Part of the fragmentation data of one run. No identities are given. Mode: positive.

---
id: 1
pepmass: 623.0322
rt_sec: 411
m_z: [540.0042, 623.0317, 477.9857, 558.0145, 475.9890, 455.9820, 393.9640, 413.9703, 415.9648, 331.9428, 541.0058, 351.9486, 457.9782, 289.9290]
rel: [1000, 907, 389, 352, 243, 194, 188, 145, 124, 123, 92, 86, 65, 56]

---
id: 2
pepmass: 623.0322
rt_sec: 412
m_z: [540.0041, 623.0318, 477.9861, 558.0146, 393.9625, 475.9894, 455.9824, 413.9704, 415.9645, 331.9426, 351.9502, 541.0056, 289.9298, 457.9791]
rel: [1000, 879, 414, 364, 240, 233, 196, 129, 125, 124, 91, 91, 72, 67]

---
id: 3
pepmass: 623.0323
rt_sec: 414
m_z: [540.0040, 623.0310, 477.9853, 558.0151, 475.9891, 393.9630, 455.9825, 413.9707, 415.9662, 331.9435, 351.9506, 541.0059, 289.9311, 457.9789]
rel: [1000, 813, 381, 358, 250, 246, 205, 169, 148, 145, 102, 93, 74, 69]

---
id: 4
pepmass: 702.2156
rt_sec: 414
m_z: [355.0609, 299.0490, 223.0446, 359.0205, 356.0616, 284.9948, 225.0256, 429.0825, 357.0598, 371.0914, 360.0178, 372.0947, 341.0084, 373.0843]
rel: [1000, 462, 457, 420, 406, 301, 233, 224, 214, 203, 198, 124, 117, 116]

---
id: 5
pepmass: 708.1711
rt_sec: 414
m_z: [708.1708, 357.0580, 301.0470, 356.0602, 361.0150, 537.4884, 359.0180, 358.0583, 299.0511, 359.0543, 284.9965, 355.0608, 302.0473, 373.0880]
rel: [1000, 114, 80, 79, 75, 69, 67, 64, 63, 59, 51, 50, 50, 48]

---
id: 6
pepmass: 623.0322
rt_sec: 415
m_z: [540.0037, 623.0317, 477.9856, 558.0151, 393.9626, 475.9899, 455.9827, 413.9715, 415.9648, 331.9427, 541.0065, 351.9509, 289.9291, 457.9780]
rel: [1000, 874, 388, 336, 220, 217, 197, 138, 135, 122, 105, 80, 70, 64]

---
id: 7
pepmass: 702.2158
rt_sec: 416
m_z: [355.0604, 359.0192, 223.0458, 299.0506, 356.0625, 284.9959, 357.0602, 341.0069, 225.0253, 371.0923, 429.0821, 281.0374, 360.0187, 194.9818]
rel: [1000, 522, 516, 471, 368, 346, 266, 219, 215, 198, 188, 186, 143, 132]

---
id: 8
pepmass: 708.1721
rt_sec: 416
m_z: [708.1719, 357.0583, 537.4858, 358.0583, 223.0427, 355.0601, 361.0169, 301.0476, 299.0536, 284.9961, 300.0490, 538.4816, 225.0267, 224.0480]
rel: [1000, 137, 104, 83, 74, 74, 74, 72, 69, 68, 62, 61, 56, 50]

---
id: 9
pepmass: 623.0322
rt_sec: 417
m_z: [540.0045, 623.0326, 477.9853, 558.0151, 393.9633, 475.9908, 455.9816, 413.9712, 415.9646, 331.9431, 351.9504, 541.0055, 289.9290, 457.9800]
rel: [1000, 796, 391, 303, 246, 230, 200, 156, 137, 127, 86, 85, 74, 69]

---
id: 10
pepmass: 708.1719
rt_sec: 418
m_z: [708.1694, 537.4812, 300.0477, 551.3310, 358.0564, 357.0595, 194.9804, 607.3812, 663.4431, 608.3935, 355.0619, 495.2620, 538.4822, 299.0495]
rel: [1000, 268, 229, 161, 158, 156, 137, 132, 126, 125, 124, 120, 119, 116]

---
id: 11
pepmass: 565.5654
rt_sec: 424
m_z: [282.2647, 310.2981, 311.3015, 283.2696, 327.3260, 299.2948, 309.3155, 281.2806, 300.2978, 312.3113, 565.5609, 328.3292]
rel: [1000, 858, 206, 179, 162, 142, 128, 119, 66, 50, 50, 35]

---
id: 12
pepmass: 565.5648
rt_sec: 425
m_z: [282.2654, 310.2983, 311.3019, 299.2936, 283.2679, 281.2817, 327.3247, 309.3151, 565.5646, 300.2956, 284.2777, 312.3040]
rel: [1000, 948, 259, 219, 196, 180, 174, 156, 68, 52, 37, 30]

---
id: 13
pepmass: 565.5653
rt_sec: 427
m_z: [310.2992, 282.2660, 299.2946, 283.2678, 327.3263, 281.2824, 311.2997, 309.3141, 300.2946, 328.3257, 565.5623, 284.2788]
rel: [1000, 988, 213, 201, 174, 167, 161, 147, 64, 57, 40, 37]

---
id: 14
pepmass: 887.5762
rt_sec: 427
m_z: [887.5767, 645.3468, 646.3551, 299.2448, 647.3435, 524.4675, 525.4751, 194.9802, 81.0305, 593.5440, 196.9759, 301.2530]
rel: [1000, 96, 22, 18, 12, 9, 9, 8, 8, 7, 7, 6]

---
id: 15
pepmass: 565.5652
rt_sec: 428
m_z: [282.2648, 310.2990, 311.3039, 283.2676, 327.3273, 299.2937, 281.2817, 309.3135, 565.5643, 284.2773, 328.3319, 300.2921]
rel: [1000, 937, 310, 248, 229, 183, 179, 162, 62, 40, 39, 36]

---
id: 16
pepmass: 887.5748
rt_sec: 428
m_z: [887.5750, 645.3472, 646.3531, 299.2471, 659.3510, 647.3506, 127.0097, 631.3465]
rel: [1000, 105, 27, 14, 14, 11, 9, 8]

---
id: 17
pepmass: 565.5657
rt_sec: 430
m_z: [282.2648, 310.2982, 311.3018, 283.2694, 299.2921, 327.3246, 309.3136, 281.2812, 328.3297, 300.2958, 565.5598, 284.2743]
rel: [1000, 993, 306, 263, 218, 199, 177, 173, 40, 40, 37, 33]

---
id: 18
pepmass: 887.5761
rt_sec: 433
m_z: [887.5752, 645.3475, 631.3251, 646.3579, 299.2493, 194.9790, 190.8772, 685.4373, 660.3491, 659.3684, 365.0955]
rel: [1000, 89, 25, 24, 23, 21, 16, 16, 15, 15, 13]

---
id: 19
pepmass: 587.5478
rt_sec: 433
m_z: [587.5478, 558.0132, 419.1161, 585.4472, 475.1834, 233.1378, 531.2451, 255.2147, 308.2779, 385.1714]
rel: [1000, 54, 14, 14, 14, 13, 10, 10, 9, 8]

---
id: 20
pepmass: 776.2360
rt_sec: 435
m_z: [355.0612, 299.0488, 356.0609, 359.0197, 371.0924, 223.0456, 284.9953, 357.0572, 429.0821, 281.0378, 341.0075, 194.9816, 225.0256, 167.0304]
rel: [1000, 436, 362, 348, 282, 271, 251, 204, 167, 143, 120, 117, 110, 107]

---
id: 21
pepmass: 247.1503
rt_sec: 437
m_z: [124.0574, 148.0604, 107.0279, 120.0501, 125.0580, 154.0471, 165.0894, 98.0301, 83.0240, 103.0218, 189.0909]
rel: [1000, 341, 110, 64, 56, 51, 50, 43, 39, 33, 30]

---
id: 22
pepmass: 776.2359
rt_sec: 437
m_z: [355.0606, 299.0492, 359.0188, 356.0606, 223.0453, 429.0815, 371.0922, 357.0603, 284.9960, 341.0080, 225.0242, 372.0914, 281.0366, 194.9808]
rel: [1000, 480, 427, 401, 278, 276, 259, 247, 244, 159, 154, 146, 140, 130]

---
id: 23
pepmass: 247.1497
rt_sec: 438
m_z: [124.0574, 148.0600, 120.0505, 165.0886, 107.0294, 154.0473, 125.0602, 83.0238]
rel: [1000, 209, 136, 98, 91, 66, 64, 59]

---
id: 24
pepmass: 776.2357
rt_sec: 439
m_z: [355.0605, 299.0467, 356.0610, 359.0175, 223.0444, 284.9967, 357.0595, 371.0920, 429.0809, 360.0212, 225.0252, 194.9812, 341.0066, 372.0933]
rel: [1000, 414, 375, 358, 318, 232, 185, 182, 181, 156, 153, 143, 139, 114]

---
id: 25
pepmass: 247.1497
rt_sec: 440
m_z: [124.0571, 148.0597, 107.0281, 120.0499, 83.0248, 154.0488, 125.0623]
rel: [1000, 239, 107, 77, 63, 53, 37]

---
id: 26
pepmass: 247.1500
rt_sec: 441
m_z: [124.0575, 148.0603, 120.0504, 165.0882, 107.0286, 125.0620, 154.0489]
rel: [1000, 218, 123, 93, 71, 49, 38]

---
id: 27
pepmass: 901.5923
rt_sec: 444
m_z: [901.5901, 645.3474, 646.3552, 659.3609, 127.0097, 538.4919, 313.2625, 300.2515]
rel: [1000, 73, 32, 28, 24, 22, 16, 16]

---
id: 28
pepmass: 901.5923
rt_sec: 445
m_z: [901.5914, 659.3644, 646.3584, 313.2678, 645.3517, 300.2517]
rel: [1000, 49, 39, 37, 34, 27]

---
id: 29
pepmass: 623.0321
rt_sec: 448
m_z: [540.0032, 623.0316, 477.9844, 558.0142, 393.9637, 475.9901, 455.9822, 413.9702, 415.9662, 331.9424, 541.0046, 351.9510, 289.9304, 457.9781]
rel: [1000, 959, 368, 310, 232, 231, 214, 147, 131, 122, 103, 84, 82, 62]

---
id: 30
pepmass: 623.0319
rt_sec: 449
m_z: [540.0038, 623.0317, 477.9856, 558.0146, 475.9896, 393.9627, 455.9819, 413.9700, 415.9659, 331.9434, 351.9493, 541.0062, 289.9296, 457.9774]
rel: [1000, 888, 376, 321, 207, 202, 199, 143, 136, 119, 98, 86, 81, 59]

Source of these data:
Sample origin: Staphylococcus sp.
Instrument: impact HD
Preparation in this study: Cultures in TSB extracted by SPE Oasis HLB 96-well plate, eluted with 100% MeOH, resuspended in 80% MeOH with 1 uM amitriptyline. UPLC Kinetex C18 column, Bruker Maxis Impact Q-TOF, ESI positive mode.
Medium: TSB
Extract: SPE HLB, 100% MeOH elution
Material: culture extract of skin isolate
Setting: human skin isolate
Data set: Human Skin Microbiome Isolates
Accession: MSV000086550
